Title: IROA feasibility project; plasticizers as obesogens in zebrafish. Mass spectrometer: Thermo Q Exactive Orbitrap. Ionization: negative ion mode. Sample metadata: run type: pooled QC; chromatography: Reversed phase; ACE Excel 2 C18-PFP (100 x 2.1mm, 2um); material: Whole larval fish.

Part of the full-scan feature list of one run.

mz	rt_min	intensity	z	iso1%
446.899	1.77	1.8e4	-	-
178.884	1.77	1.6e4	-	-
259.876	1.78	3.2e4	-	-
307.928	1.78	4.8e4	-	-
524.862	1.78	1.5e4	-	-
162.989	1.79	1.8e4	-	-
322.971	1.80	3.8e4	-	-
386.949	1.80	1.9e4	-	-
280.989	1.80	1.2e5	-	-
324.932	1.80	4.4e4	-	-
342.960	1.80	3.5e4	-	-
214.006	1.80	2.1e4	-	-
324.979	1.81	1.0e5	-	-
309.017	1.81	8.0e4	-	-
414.975	1.81	7.2e4	-	-
294.994	1.81	7.1e4	-	-
430.939	1.81	5.7e4	-	-
248.979	1.81	4.6e4	-	-
290.946	1.81	3.3e4	-	-
170.961	1.81	1.9e4	-	-
442.976	1.81	5.7e4	-	-
517.007	1.81	5.0e4	-	-
334.935	1.81	4.6e4	-	-
216.020	1.81	3.6e4	-	-
448.994	1.81	3.4e4	-	-
176.936	1.82	1.3e5	-	-
88.966	1.82	1.2e5	-	-
510.989	1.82	9.7e4	-	-
330.992	1.82	6.9e4	-	-
218.016	1.82	6.8e4	-	-
882.927	1.82	6.1e4	-	-
89.075	1.82	1.4e5	-	-
90.018	1.82	7.3e4	-	-
88.899	1.83	1.3e5	-	-
252.948	1.83	8.1e4	-	-
620.040	1.83	9.5e4	-	-
407.005	1.83	7.8e4	-	-
197.327	1.83	6.4e4	-	-
641.023	1.83	1.0e5	-	-
92.007	1.83	9.6e4	-	-
